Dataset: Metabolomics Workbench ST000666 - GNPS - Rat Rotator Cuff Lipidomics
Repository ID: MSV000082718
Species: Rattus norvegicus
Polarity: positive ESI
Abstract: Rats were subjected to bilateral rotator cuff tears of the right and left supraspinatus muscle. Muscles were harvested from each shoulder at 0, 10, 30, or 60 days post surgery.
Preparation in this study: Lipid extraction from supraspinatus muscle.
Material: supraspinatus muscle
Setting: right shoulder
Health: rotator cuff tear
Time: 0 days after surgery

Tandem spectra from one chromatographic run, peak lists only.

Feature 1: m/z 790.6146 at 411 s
184.0736:14 185.0770:6 186.0784:6 187.0802:1 292.3016:1 361.2759:1 387.2904:28 390.2788:10 510.2973:1 627.5386:4 635.5409:8 649.5201:1 718.5757:1 748.5815:4 758.5630:1 768.5536:3 776.5594:55 790.6147:100

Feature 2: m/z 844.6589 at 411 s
184.0737:35 786.6024:100 836.6193:58 844.6552:17

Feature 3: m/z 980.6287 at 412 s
184.0739:11 786.6025:100 836.6189:9 844.6486:4 860.6178:14 980.6324:14

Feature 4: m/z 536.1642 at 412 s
147.0668:7 149.0449:15 167.0551:6 221.0844:7 223.0636:4 239.0939:6 265.0222:3 281.0532:41 299.0627:86 324.9857:4 326.9652:6 341.0183:7 344.9767:16 359.0320:12 415.0388:28 503.1076:35 519.1410:32 536.1672:100

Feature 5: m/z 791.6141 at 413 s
184.0734:22 185.0765:9 186.0782:7 187.0806:2 650.5212:2 651.5357:4 789.6128:100 791.6136:65

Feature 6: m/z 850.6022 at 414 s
184.0734:12 185.0774:3 186.0778:2 651.5322:26 673.5184:7 771.4966:4 792.5558:20 813.6201:9 814.5416:16 814.6232:100

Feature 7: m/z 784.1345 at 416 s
184.0734:19 185.0768:2 269.2285:1 280.2998:2 293.2853:1 361.2743:35 378.2776:20 484.2800:2 597.5242:12 628.5389:1 651.5356:14 720.5379:1 738.5431:100

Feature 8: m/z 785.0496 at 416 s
184.0733:100 185.0764:6 186.0782:2 361.2746:10 378.2757:6 597.5209:4 628.5294:2 651.5339:7 738.5434:54 782.1063:2

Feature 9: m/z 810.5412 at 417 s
86.0984:2 125.0005:2 184.0739:100 506.3605:1 524.3713:4 526.3299:2 627.5358:1 786.6013:3 808.0409:12

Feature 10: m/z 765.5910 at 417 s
280.2987:2 325.2730:4 337.2737:8 339.2890:5 341.3053:11 376.2612:2 378.2770:18 379.2801:10 387.2890:27 388.2927:34 390.2785:2 395.3118:2 510.3002:2 511.3020:3 573.5223:4 624.5411:32 627.5350:100 714.5403:29

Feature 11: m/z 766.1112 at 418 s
184.0757:3 280.2982:4 293.2868:3 325.2699:4 337.2773:3 341.3015:5 378.2779:34 379.2793:31 387.2899:77 388.2935:82 510.3036:7 511.3118:4 573.5309:4 624.5414:57 627.5348:100 714.5407:30 747.5490:8 764.5449:5

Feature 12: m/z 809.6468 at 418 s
184.0733:27 185.0773:6 186.0785:4 626.5266:3 750.5175:3 774.6017:3 777.6046:2 787.1056:1 788.6103:9 789.6110:100
